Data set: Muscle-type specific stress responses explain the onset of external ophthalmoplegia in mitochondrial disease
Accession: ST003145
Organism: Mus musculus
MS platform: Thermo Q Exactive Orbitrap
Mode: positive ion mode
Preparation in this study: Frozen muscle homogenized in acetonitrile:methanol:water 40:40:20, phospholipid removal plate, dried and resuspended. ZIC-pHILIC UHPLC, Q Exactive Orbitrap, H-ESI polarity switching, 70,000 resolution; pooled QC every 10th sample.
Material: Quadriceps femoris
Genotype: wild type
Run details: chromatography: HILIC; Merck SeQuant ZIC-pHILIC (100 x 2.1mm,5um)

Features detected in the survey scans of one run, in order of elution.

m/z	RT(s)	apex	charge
194.117	141	5.5e5	-
253.164	141	5.1e5	-
327.141	141	4.7e5	-
343.295	141	4.7e5	-
214.217	141	4.7e5	-
349.185	141	4.3e5	-
328.223	141	4.1e5	-
196.118	141	3.4e5	-
355.136	141	3.0e5	-
188.165	141	2.7e5	-
305.157	142	2.6e6	-
165.112	142	1.8e6	-
182.081	142	1.3e6	-
140.107	142	7.9e5	-
232.227	142	6.9e5	-
182.139	142	6.1e5	-
195.099	142	5.1e5	-
317.170	142	5.0e5	-
176.107	142	4.7e5	-
322.186	142	4.4e5	-
58.065	142	4.1e5	-
350.181	142	4.0e5	-
151.112	142	4.0e5	-
159.113	142	3.8e5	-
214.143	142	3.4e5	-
294.191	142	3.2e5	-
333.154	142	2.9e5	-
273.132	142	2.9e5	-
152.107	143	3.0e6	-
69.045	143	2.3e6	-
260.222	143	2.3e6	-
111.117	143	2.2e6	-
221.170	143	1.8e6	2
153.102	143	1.6e6	-
155.107	143	1.4e6	-
81.045	143	1.4e6	-
190.144	143	1.4e6	-
158.096	143	1.4e6	-
180.102	143	1.3e6	-
135.102	143	1.1e6	-
321.148	143	1.1e6	-
191.085	143	8.5e5	-
184.133	143	8.3e5	-
182.154	143	8.0e5	-
160.097	143	7.3e5	-
90.055	143	7.2e5	-
231.170	143	7.0e5	-
147.998	143	6.8e5	-
95.086	143	6.8e5	-
109.101	143	6.5e5	-
198.074	143	6.4e5	-
217.081	143	6.3e5	-
453.343	143	6.0e5	-
306.264	143	5.9e5	-
162.091	143	5.8e5	-
138.066	143	5.8e5	-
99.092	143	5.5e5	-
122.096	143	5.3e5	-
155.082	143	4.9e5	-
164.074	143	4.8e5	-
104.008	143	4.4e5	-
60.045	143	4.1e5	-
136.022	143	4.0e5	-
170.154	143	3.9e5	-
339.152	143	3.8e5	-
190.053	143	3.6e5	-
73.065	143	3.4e5	-
178.123	143	3.3e5	-
210.134	143	3.2e5	-
65.019	143	2.9e5	-
193.175	143	2.3e5	-
254.138	143	2.2e5	-
168.066	143	2.0e5	-
141.091	144	1.3e6	-
209.138	144	1.1e6	-
343.130	144	1.1e6	-
248.222	144	8.5e5	-
179.128	144	8.3e5	-
196.133	144	7.9e5	-
130.123	144	6.9e5	-
137.096	144	5.9e5	-
313.126	144	5.7e5	-
159.102	144	5.6e5	-
308.170	144	5.4e5	-
137.133	144	5.4e5	-
179.070	144	4.7e5	-
168.138	144	4.7e5	-
197.081	144	4.7e5	-
385.342	144	3.1e5	-
57.070	144	2.8e5	-
136.076	144	2.5e5	-
157.122	144	2.4e5	-
167.107	146	1.5e6	-
223.094	146	1.1e6	-
278.233	146	1.0e6	-
182.118	146	9.5e5	-
186.185	146	8.3e5	-
194.118	146	8.1e5	-
143.107	146	6.1e5	-
199.108	146	5.6e5	-
